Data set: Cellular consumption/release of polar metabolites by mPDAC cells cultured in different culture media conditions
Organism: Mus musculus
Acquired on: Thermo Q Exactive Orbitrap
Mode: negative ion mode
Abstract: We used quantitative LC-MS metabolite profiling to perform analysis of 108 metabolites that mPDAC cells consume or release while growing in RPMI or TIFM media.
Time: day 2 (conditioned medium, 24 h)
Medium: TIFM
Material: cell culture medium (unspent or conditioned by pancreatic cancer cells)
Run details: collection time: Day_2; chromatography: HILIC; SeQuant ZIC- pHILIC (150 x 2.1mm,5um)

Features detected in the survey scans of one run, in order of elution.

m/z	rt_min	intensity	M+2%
269.129	9.24	6.6e4	-
668.084	9.24	5.9e4	-
211.733	9.24	4.3e4	-
81.553	9.24	4.1e4	-
146.693	9.24	3.9e4	-
222.048	9.26	2.4e5	-
170.835	9.26	2.3e5	-
172.832	9.26	1.3e5	-
258.984	9.26	1.3e5	-
94.978	9.26	8.1e4	-
260.982	9.28	1.9e5	-
113.226	9.28	2.4e4	-
156.079	9.30	2.1e5	-
293.012	9.30	2.0e5	-
215.026	9.30	1.3e5	-
215.048	9.30	1.0e5	-
255.824	9.30	6.8e4	-
401.120	9.30	6.3e4	-
267.002	9.30	6.2e4	-
215.004	9.30	5.7e4	-
265.004	9.30	5.7e4	-
195.907	9.30	4.0e4	-
74.994	9.30	3.2e4	-
142.918	9.30	2.3e4	-
223.058	9.32	9.7e4	-
295.009	9.32	9.4e4	-
395.099	9.32	7.9e4	-
299.033	9.32	7.4e4	-
135.032	9.32	7.1e4	-
304.062	9.32	7.1e4	-
637.933	9.32	6.3e4	-
257.821	9.32	5.9e4	-
113.000	9.32	4.0e4	-
74.025	9.34	2.2e5	-
176.011	9.34	6.1e4	-
146.104	9.34	3.9e4	-
140.073	9.34	3.8e4	-
222.059	9.34	2.8e4	-
212.023	9.36	9.2e4	-
215.020	9.36	8.8e4	-
115.005	9.36	4.9e4	-
176.045	9.36	4.3e4	-
136.041	9.36	3.6e4	-
72.010	9.36	2.7e4	-
182.086	9.38	1.5e5	-
190.040	9.38	1.2e5	-
328.030	9.38	1.0e5	-
292.018	9.38	7.5e4	-
284.065	9.38	5.0e4	-
137.037	9.38	3.8e4	-
192.038	9.38	3.7e4	-
203.058	9.38	3.5e4	-
258.923	9.38	3.2e4	-
91.031	9.38	3.0e4	-
196.061	9.38	2.9e4	-
215.013	9.38	2.6e4	-
823.959	9.38	2.4e4	-
214.076	9.40	4.9e4	-
111.021	9.40	3.3e4	-
121.034	9.40	2.4e4	-
119.074	9.40	2.4e4	-
188.022	9.42	8.0e4	-
309.134	9.42	5.9e4	-
118.047	9.42	5.9e4	-
294.072	9.42	5.1e4	-
307.116	9.42	3.6e4	-
87.046	9.42	2.4e4	-
334.050	9.42	2.4e4	-
111.010	9.42	2.2e4	-
271.105	9.42	2.1e4	-
94.969	9.42	2.0e4	-
292.075	9.44	1.3e5	-
302.130	9.44	6.3e4	-
155.061	9.44	5.7e4	-
315.154	9.44	4.8e4	-
306.103	9.44	2.9e4	-
303.133	9.44	2.8e4	-
360.122	9.44	2.0e4	-
197.024	9.46	1.4e5	-
159.080	9.46	5.2e4	-
135.046	9.46	3.2e4	-
360.072	9.46	3.0e4	-
181.028	9.46	2.4e4	-
144.032	9.46	2.0e4	-
346.169	9.48	6.7e4	-
282.094	9.48	5.9e4	-
242.082	9.48	5.5e4	-
104.004	9.48	3.3e4	-
142.052	9.48	2.0e4	-
130.058	9.49	1.3e5	-
256.098	9.49	1.2e5	-
168.037	9.49	6.9e4	-
690.324	9.49	3.9e4	-
187.063	9.49	3.4e4	-
130.048	9.49	3.1e4	-
130.076	9.49	3.0e4	-
167.033	9.49	2.4e4	-
137.026	9.49	2.0e4	-
96.979	9.51	2.6e5	-
387.168	9.51	2.1e5	-
88.045	9.51	1.1e5	-
297.111	9.51	9.4e4	-
134.037	9.51	8.0e4	-
226.050	9.51	7.8e4	-
326.126	9.51	7.6e4	-
230.021	9.51	5.6e4	-
90.029	9.51	5.0e4	-
197.097	9.51	4.9e4	-
130.072	9.51	3.2e4	-
518.238	9.51	3.0e4	-
340.981	9.51	2.9e4	-
174.018	9.51	2.7e4	-
116.036	9.51	2.6e4	-
85.202	9.51	2.6e4	-
299.108	9.51	2.5e4	-
261.134	9.53	2.6e5	-
166.040	9.53	2.2e5	-
131.060	9.53	1.8e5	-
654.346	9.53	7.8e4	-
423.933	9.53	7.4e4	-
125.002	9.53	6.3e4	-
195.052	9.53	4.6e4	-
649.310	9.53	4.5e4	-
523.274	9.53	4.0e4	-
159.547	9.53	3.8e4	-
341.152	9.53	3.7e4	-
802.363	9.53	2.2e4	-
559.253	9.53	2.2e4	-
99.419	9.53	2.1e4	-
366.112	9.55	2.2e5	-
88.044	9.55	1.6e5	-
392.204	9.55	1.5e5	-
268.097	9.55	1.4e5	-
159.487	9.55	6.4e4	-
89.038	9.55	5.5e4	-
785.418	9.55	5.4e4	-
195.081	9.55	5.2e4	-
676.330	9.55	4.7e4	-
122.026	9.55	3.4e4	-
698.307	9.55	2.5e4	-
119.048	9.55	2.4e4	-
152.045	9.57	2.1e5	-
379.149	9.57	1.2e5	-
214.046	9.57	6.9e4	-
545.256	9.57	5.8e4	-
304.030	9.57	3.3e4	-
98.813	9.57	2.4e4	-
73.030	9.57	2.3e4	-
128.692	9.57	2.2e4	-
116.345	9.57	2.1e4	-
687.958	9.57	2.0e4	-
360.115	9.57	2.0e4	-
316.148	9.59	2.4e5	-
372.133	9.59	1.6e5	-
139.986	9.59	1.6e5	-
130.052	9.59	5.0e4	-
567.239	9.59	2.9e4	-
170.059	9.61	2.5e5	-
215.026	9.61	1.0e5	-
572.269	9.61	3.1e4	-
165.042	9.61	3.1e4	-
288.056	9.61	2.4e4	-
463.912	9.61	2.2e4	-
807.399	9.61	2.1e4	-
283.116	9.63	2.5e5	-
289.052	9.63	8.5e4	-
276.104	9.63	8.1e4	-
463.097	9.63	7.2e4	-
469.117	9.63	4.1e4	-
274.126	9.63	3.7e4	-
221.043	9.63	3.7e4	-
204.058	9.63	3.3e4	-
160.028	9.63	3.0e4	-
340.799	9.63	2.6e4	-
141.992	9.65	1.1e5	-
371.163	9.65	6.5e4	-
553.192	9.65	4.1e4	-
75.009	9.65	4.0e4	-
212.067	9.65	3.6e4	-
100.031	9.65	3.2e4	-
328.030	9.65	2.6e4	-
159.428	9.65	2.6e4	-
157.125	9.65	2.3e4	-
123.049	9.67	2.0e5	-
131.036	9.67	1.7e5	-
194.047	9.67	1.4e5	-
268.106	9.67	1.3e5	-
239.025	9.67	6.6e4	-
258.984	9.67	6.5e4	-
360.014	9.67	6.1e4	-
223.058	9.67	5.5e4	-
436.168	9.67	5.1e4	-
319.009	9.67	4.6e4	-
275.120	9.67	4.5e4	-
125.025	9.67	4.3e4	-
221.066	9.67	4.2e4	-
222.064	9.67	4.0e4	-
334.993	9.67	3.8e4	-
90.019	9.67	3.7e4	-
417.191	9.67	3.7e4	-
